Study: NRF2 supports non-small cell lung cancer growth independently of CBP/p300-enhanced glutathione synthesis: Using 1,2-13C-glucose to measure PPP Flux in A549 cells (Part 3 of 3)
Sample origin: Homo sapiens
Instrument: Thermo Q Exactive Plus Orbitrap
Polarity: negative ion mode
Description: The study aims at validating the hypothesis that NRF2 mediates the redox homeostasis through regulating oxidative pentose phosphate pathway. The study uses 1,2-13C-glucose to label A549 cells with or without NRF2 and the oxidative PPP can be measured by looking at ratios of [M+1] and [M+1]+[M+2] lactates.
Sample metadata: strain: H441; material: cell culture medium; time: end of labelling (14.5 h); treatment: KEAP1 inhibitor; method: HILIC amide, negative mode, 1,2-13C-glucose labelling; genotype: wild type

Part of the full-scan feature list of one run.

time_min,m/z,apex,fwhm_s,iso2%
7.14,125.899,1.8e5,2,-
7.14,217.011,1.4e5,4,-
7.14,155.009,1.3e5,4,-
7.15,120.021,7.9e4,4,-
7.16,134.046,8.8e5,15,-
7.17,172.949,9.0e4,4,-
7.17,125.899,1.6e5,3,-
7.18,155.063,8.6e4,5,-
7.18,61.019,1.6e5,2,-
7.18,76.969,1.4e5,6,-
7.19,116.923,1.1e5,6,-
7.19,169.876,1.1e5,13,-
7.19,116.933,4.3e5,7,-
7.19,116.886,1.2e5,7,-
7.19,154.938,1.2e5,7,-
7.19,172.884,9.2e4,8,-
7.21,136.990,6.2e5,60,-
7.21,155.007,1.2e5,9,-
7.23,125.899,2.2e5,5,-
7.23,137.026,1.1e5,11,-
7.24,61.019,1.5e5,4,-
7.24,99.924,1.5e5,5,-
7.24,213.076,7.9e4,6,-
7.24,282.545,7.7e4,3,-
7.25,137.026,9.1e4,3,-
7.26,116.968,1.2e5,7,-
7.26,116.923,1.1e5,3,-
7.26,173.030,8.3e4,6,-
7.26,383.317,7.8e4,9,-
7.27,99.924,1.7e5,2,-
7.29,116.933,4.0e5,7,-
7.30,76.969,1.3e5,3,-
7.30,155.063,1.2e5,7,-
7.32,155.007,1.3e5,11,-
7.32,76.969,1.4e5,7,-
7.32,172.964,8.7e4,4,-
7.33,125.899,1.8e5,6,-
7.33,172.883,8.7e4,4,-
7.34,116.923,1.3e5,6,-
7.34,154.938,1.2e5,6,-
7.35,125.899,1.8e5,3,-
7.35,116.932,9.7e4,14,-
7.37,129.055,3.5e5,13,-
7.37,116.923,1.1e5,8,-
7.37,155.063,1.2e5,7,-
7.37,116.968,1.2e5,7,-
7.37,172.949,9.8e4,12,-
7.39,155.008,1.2e5,2,-
7.39,99.924,1.4e5,8,-
7.39,169.876,9.1e4,5,-
7.40,125.899,1.8e5,4,-
7.41,134.046,8.9e5,6,-
7.41,172.965,8.9e4,6,-
7.41,116.923,1.0e5,5,-
7.42,173.031,9.9e4,7,-
7.42,76.969,1.4e5,4,-
7.43,154.996,1.1e5,5,-
7.43,169.876,8.7e4,1,-
7.45,125.899,1.9e5,5,-
7.45,61.020,1.4e5,2,-
7.46,116.923,1.1e5,4,-
7.47,99.924,1.5e5,4,-
7.47,155.007,1.3e5,14,-
7.47,169.876,1.1e5,6,-
7.47,172.965,1.0e5,4,-
7.47,137.026,1.1e5,12,-
7.48,60.019,2.3e5,4,-
7.48,173.031,8.5e4,3,-
7.48,60.031,1.4e5,4,-
7.48,116.968,1.2e5,4,-
7.48,155.063,1.2e5,4,-
7.49,282.545,7.8e4,3,-
7.50,125.899,2.0e5,5,-
7.50,134.046,8.2e5,1,-
7.51,154.938,1.2e5,3,-
7.51,116.886,1.2e5,3,-
7.52,116.933,4.5e5,10,-
7.52,155.946,2.3e5,72,-
7.52,172.884,8.6e4,6,-
7.52,365.054,1.3e5,4,-
7.53,137.026,8.0e4,2,-
7.53,76.969,1.4e5,3,-
7.53,116.923,1.1e5,6,-
7.54,155.063,1.2e5,3,-
7.54,116.969,1.1e5,3,-
7.55,116.923,9.1e4,3,-
7.55,383.317,9.1e4,8,-
7.56,125.899,1.9e5,5,-
7.56,154.939,1.3e5,2,-
7.56,116.933,4.5e5,2,-
7.56,129.055,3.5e5,19,-
7.58,123.901,5.7e5,18,-
7.58,155.063,1.3e5,4,-
7.58,116.968,1.3e5,4,-
7.58,116.923,1.0e5,4,-
7.59,116.933,4.5e5,7,-
7.60,173.031,8.2e4,6,-
7.60,169.876,1.1e5,5,-
7.61,99.924,1.7e5,1,-
7.62,125.899,2.0e5,2,-
